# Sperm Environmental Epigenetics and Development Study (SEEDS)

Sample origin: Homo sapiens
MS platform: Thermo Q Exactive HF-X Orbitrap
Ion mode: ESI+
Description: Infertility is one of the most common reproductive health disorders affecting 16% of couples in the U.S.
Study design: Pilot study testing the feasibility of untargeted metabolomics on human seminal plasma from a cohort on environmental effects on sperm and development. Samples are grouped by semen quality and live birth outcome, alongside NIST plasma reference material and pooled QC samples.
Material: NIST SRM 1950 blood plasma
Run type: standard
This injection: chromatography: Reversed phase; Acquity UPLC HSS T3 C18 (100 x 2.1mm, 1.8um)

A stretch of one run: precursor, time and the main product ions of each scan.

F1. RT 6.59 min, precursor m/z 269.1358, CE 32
mz = [181.0837,123.0419,237.0769,257.1579,59.9734,103.9825]
RelativeIntensity = [1000,450,166,126,104,102]

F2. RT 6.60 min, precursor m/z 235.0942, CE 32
mz = [235.0913,84.9595,220.9829,220.9088,207.0558,202.9739,189.0442,204.9837,172.9589,98.9758,185.2036]
RelativeIntensity = [1000,605,331,270,269,212,196,187,186,170,136]

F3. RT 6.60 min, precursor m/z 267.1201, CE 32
mz = [267.1232,129.9624,209.0791]
RelativeIntensity = [1000,105,99]

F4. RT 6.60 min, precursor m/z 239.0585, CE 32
mz = [225.0470,227.0200,221.1143,150.0627,224.9671,84.9591,209.0666,207.0324,211.0270,149.0601,181.0826,224.9259,73.0465,181.9181,194.9603,89.0601,209.0165]
RelativeIntensity = [1000,269,198,174,148,110,106,94,84,82,79,78,68,68,56,54,49]

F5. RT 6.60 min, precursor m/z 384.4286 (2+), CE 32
mz = [368.4198,124.6366,148.9010,698.0009,196.6530]
RelativeIntensity = [1000,509,506,488,444]

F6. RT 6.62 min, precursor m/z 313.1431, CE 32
mz = [299.0608,91.0540,281.0494,283.0295,149.0237,297.0447,300.0623,265.0190,73.0462,266.9970,51.0347]
RelativeIntensity = [1000,256,220,136,122,68,52,52,30,30,24]

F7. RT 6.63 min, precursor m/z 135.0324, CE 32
mz = [84.9598,104.9483,87.1002,106.9638,58.9427,91.9402,102.9701,107.0853,88.9528,107.0496,86.0962,92.9482]
RelativeIntensity = [1000,109,105,66,60,54,45,32,30,28,22,22]

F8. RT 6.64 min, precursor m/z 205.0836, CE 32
mz = [190.9963,205.0836,177.9564,172.9864,191.9723,145.9666,187.0008,127.9558,176.9805,84.9594,159.9451,163.9769,149.0224,175.0013,144.9935,128.9999,158.9693,191.0361,177.0413,102.9480,144.9592,72.9365,83.9297,156.9907,142.9773,116.9627,163.0036,104.9634,158.0357,190.9548,192.9618,160.9877]
RelativeIntensity = [1000,726,222,206,184,180,126,96,82,77,76,65,64,59,55,48,46,43,42,37,37,32,28,26,26,24,23,23,23,23,21,21]

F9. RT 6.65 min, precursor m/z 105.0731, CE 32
mz = [72.9372,90.9478,91.0574,73.0470,105.0703,56.9425,102.9478,86.9536,61.0843,53.0390,103.0538,60.0809,79.0543,88.9320,55.9348,100.9427,58.9426,59.0687,74.9529,91.9402]
RelativeIntensity = [1000,401,297,275,183,114,97,94,52,47,44,43,43,33,33,27,27,25,25,24]

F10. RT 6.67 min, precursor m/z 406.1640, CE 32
mz = [406.1595,210.0862,66.3191,138.0547,80.6806,78.3508]
RelativeIntensity = [1000,406,348,324,290,289]

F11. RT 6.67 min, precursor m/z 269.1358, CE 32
mz = [181.0816,123.0417,84.9594,176.1234,134.1420]
RelativeIntensity = [1000,483,308,280,279]

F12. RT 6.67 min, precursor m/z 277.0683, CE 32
mz = [235.1678,208.8851,218.8696,262.9856,262.9301,236.8790,84.9601,190.8726,249.1021,224.8769,244.9237,220.8861,207.8766,72.9366,159.0147]
RelativeIntensity = [1000,916,771,725,601,505,419,387,333,312,303,260,247,243,233]

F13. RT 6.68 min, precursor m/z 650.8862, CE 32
mz = [566.8276,606.8282,368.7256,80.8139]
RelativeIntensity = [1000,862,529,490]

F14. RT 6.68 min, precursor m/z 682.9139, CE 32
mz = [220.7541,200.4926,56.1945,58.6857]
RelativeIntensity = [1000,910,895,856]

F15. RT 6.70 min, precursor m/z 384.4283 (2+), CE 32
mz = [368.4165,208.8811,368.9151,203.8795,220.8850,294.9538,202.8704,218.8683,190.8729,276.9508,277.3564,286.9234,90.2142,78.9347,58.7078]
RelativeIntensity = [1000,527,496,447,446,427,410,361,355,344,316,315,309,297,295]

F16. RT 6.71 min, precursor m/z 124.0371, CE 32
mz = [124.0390,111.0235,92.9008,96.0420,93.0135,112.0388,97.0073,82.0730,109.9667,108.9416,110.9563,78.9971,96.0551,91.9038,92.9492,59.9304,107.0280]
RelativeIntensity = [1000,642,161,142,122,101,72,62,60,60,53,50,47,41,39,38,29]

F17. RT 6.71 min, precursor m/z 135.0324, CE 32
mz = [84.9597,87.1001,104.9479,106.9639,91.9403,58.9430,88.9530,107.0862,86.0968,120.9430,92.9485,102.9704]
RelativeIntensity = [1000,114,103,71,56,41,29,25,23,22,22,21]

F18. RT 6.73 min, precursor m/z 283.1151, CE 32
mz = [268.9833,268.9238,209.0779,84.9598,267.0008]
RelativeIntensity = [1000,811,606,402,377]

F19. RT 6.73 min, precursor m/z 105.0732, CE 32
mz = [72.9372,90.9478,73.0469,91.0575,105.0702,102.9476,56.9425,86.9530,61.0846,53.0393,60.0812,74.9534,59.0691,88.9322,58.9430,55.9347,103.0544,100.9422]
RelativeIntensity = [1000,374,277,273,191,107,104,89,54,41,38,31,30,29,27,25,22,22]

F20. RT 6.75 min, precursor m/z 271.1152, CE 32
mz = [271.1152,197.0786,256.9079,200.9169,84.9602,228.9152,201.9149,123.0424,216.8842]
RelativeIntensity = [1000,789,781,550,393,286,237,227,193]

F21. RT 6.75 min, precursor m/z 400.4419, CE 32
mz = [304.9439,220.8847,202.8748,218.8678,178.7995]
RelativeIntensity = [1000,855,839,606,519]

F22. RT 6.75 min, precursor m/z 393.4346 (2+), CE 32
mz = [202.8731,203.8788,718.1840,177.7998,505.1041,79.8932,111.9933,60.6409]
RelativeIntensity = [1000,888,828,751,717,717,703,571]

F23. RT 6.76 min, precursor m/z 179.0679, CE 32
mz = [84.9597,161.0122,179.0662,132.9581,133.0167,132.9792,90.9478,104.9634,72.9373,118.9434,104.9836,116.9618,150.9685,102.9694,56.9649,115.0063,146.9724,86.9540,164.9840,136.9545,159.0124,56.9422,74.9526,102.9472,151.0278,88.9679,150.9926,160.9511,137.0956,122.9743,163.0007,119.0178,147.9619,148.9755,92.9484,107.9501]
RelativeIntensity = [1000,664,450,400,285,266,236,230,228,198,197,169,154,153,112,109,87,84,82,81,77,77,76,76,69,59,50,43,42,41,40,39,38,35,33,33]

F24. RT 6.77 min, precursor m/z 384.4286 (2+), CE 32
mz = [368.4137,368.9188,294.9587,322.9542,218.8685,208.8819,220.8837,308.9348,203.8802,190.8721,304.9413,310.3934,465.8675,202.8712,94.1617]
RelativeIntensity = [1000,543,360,270,261,261,253,224,218,212,197,188,186,183,151]

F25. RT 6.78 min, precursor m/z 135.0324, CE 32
mz = [84.9597,87.1001,104.9483,91.9402,58.9428,106.9639,102.9704,107.0859,92.9479,120.9435,88.9534,86.0966]
RelativeIntensity = [1000,110,102,62,60,47,44,37,33,27,27,23]

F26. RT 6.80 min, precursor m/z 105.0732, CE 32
mz = [72.9372,90.9476,91.0575,73.0470,105.0702,102.9473,56.9424,86.9534,79.0549,55.9346,74.9530,61.0845,60.0813,88.9322,86.9643,53.0388]
RelativeIntensity = [1000,370,267,249,177,97,95,90,38,38,38,37,32,31,25,24]

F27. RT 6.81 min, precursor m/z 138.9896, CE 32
mz = [95.0860,88.9521,61.2040,65.4527,114.2200]
RelativeIntensity = [1000,845,843,724,702]

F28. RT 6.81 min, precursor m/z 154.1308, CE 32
mz = [113.0190,141.0137,90.9035,122.9295,140.9403,154.1273,108.9596,123.0031,106.9435,99.0034,89.9066,90.9474,95.0082,136.1210,102.9481,72.9376,127.0353,98.0682,71.9520,121.9336,80.9930,111.0244,88.9527,109.1019,97.0652,71.9295,108.9146,93.9360,139.9427,96.0895,110.1048,75.9358,55.9349]
RelativeIntensity = [1000,522,396,355,315,180,114,108,108,82,82,80,78,53,51,45,45,44,41,38,35,34,34,34,33,31,30,29,27,25,24,23,23]

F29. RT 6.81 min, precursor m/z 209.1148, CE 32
mz = [176.9836,209.1163,84.9596,132.9949,130.9798,158.9728,114.9837,148.9903,72.9368,162.9951,167.1430,90.9481,131.0010,144.9569]
RelativeIntensity = [1000,815,424,275,244,239,207,172,106,104,96,93,84,83]

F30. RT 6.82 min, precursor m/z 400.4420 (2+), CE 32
mz = [95.2953,588.1242,189.8189,165.0909]
RelativeIntensity = [1000,929,896,776]

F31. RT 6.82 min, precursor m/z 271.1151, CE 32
mz = [271.1168,256.9052,200.9175,197.0795,84.9598,228.9124,257.9023,260.9338]
RelativeIntensity = [1000,781,740,667,588,420,279,246]

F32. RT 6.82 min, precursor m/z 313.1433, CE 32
mz = [299.0616,91.0543,281.0518,283.0301,149.0242,297.0448,265.0182,298.9818,266.9926,300.0580,53.0343,160.8768]
RelativeIntensity = [1000,243,199,128,103,58,40,38,29,24,23,23]

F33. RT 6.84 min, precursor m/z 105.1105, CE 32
mz = [72.9372,105.1108,90.9479,91.0575,73.0469,56.9426,102.9475,86.9532,55.9348,88.9322,53.0391,79.0548,59.0691,60.0812,74.9528,61.0845,103.0544,70.0655]
RelativeIntensity = [1000,625,379,291,291,104,91,87,40,39,36,32,32,30,28,27,26,22]

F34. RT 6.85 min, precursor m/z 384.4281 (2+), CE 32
mz = [368.4153,368.9138,753.4958,80.9482,97.3599,222.8154,130.7774,224.4981,67.2647]
RelativeIntensity = [1000,482,304,283,279,257,255,243,237]

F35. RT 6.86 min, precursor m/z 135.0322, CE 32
mz = [84.9598,87.1004,104.9485,106.9653,91.9414,58.9434,102.9713,107.0865,88.9536,92.9486,107.0499,120.9444,74.9381,86.0974,111.0229]
RelativeIntensity = [1000,130,114,67,65,58,56,32,31,30,26,24,23,20,20]

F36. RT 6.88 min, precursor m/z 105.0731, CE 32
mz = [72.9372,90.9476,91.0574,73.0467,105.0704,56.9426,102.9475,86.9527,55.9346,61.0844,88.9320,74.9529,60.0814,53.0391,79.0545,103.0545]
RelativeIntensity = [1000,396,346,320,188,119,103,94,46,42,40,36,34,32,28,26]

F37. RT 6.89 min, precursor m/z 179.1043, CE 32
mz = [84.9596,161.0120,132.9587,132.9797,133.0168,72.9370,104.9631,90.9475,118.9428,116.9630,150.9684,104.9842,102.9704,115.0070,146.9731,56.9653,56.9427,136.9544,86.9543,102.9478,74.9529,159.0135,164.9835,163.0016,88.9693,151.0280,134.9959,114.9687,118.9604,150.9935,153.0068,165.0361,164.9533,103.9400,122.9744,116.9468]
RelativeIntensity = [1000,667,367,283,276,243,218,198,192,186,179,178,167,135,122,97,87,84,84,81,75,73,69,63,58,58,57,52,45,44,38,37,36,36,36,36]

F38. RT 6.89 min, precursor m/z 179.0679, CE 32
mz = [84.9597,161.0120,179.0665,132.9586,132.9799,133.0171,90.9477,72.9371,104.9632,150.9683,104.9839,102.9696,118.9425,116.9637,115.0068,56.9654,151.0277,74.9528,146.9731,56.9426,164.9835,134.9960,136.9535,159.0118,104.9491,150.9937,102.9479,88.9314,86.9541,163.0027,103.9392,88.9686,153.0066,100.9311,164.9509,122.9744]
RelativeIntensity = [1000,660,441,427,323,289,246,227,225,194,186,170,168,133,98,95,95,94,89,78,76,67,63,61,58,56,54,51,48,45,45,45,42,38,37,37]

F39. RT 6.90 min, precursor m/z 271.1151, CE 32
mz = [271.1129,197.0786,200.9172,256.9067,123.0414,84.9595,228.9115,257.9056,201.9133,65.9605]
RelativeIntensity = [1000,743,485,464,300,270,264,189,177,108]

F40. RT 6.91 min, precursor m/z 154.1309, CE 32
mz = [113.0189,141.0137,90.9034,122.9294,140.9399,95.0082,108.9590,123.0033,106.9435,89.9062,99.0028,90.9478,127.0346,72.9368,136.1190,102.9472,98.0678,108.9133,109.1006,93.9352,97.0641,121.9331,71.9514,111.0226,80.9925,71.9294,75.9349,110.1046,107.9706,139.9430,96.0888,94.9435,111.0056,89.9390,88.9526,124.9535]
RelativeIntensity = [1000,548,405,325,317,118,117,107,90,83,79,73,55,53,52,51,46,44,41,40,40,40,38,36,35,32,31,30,28,28,28,28,25,22,22,21]
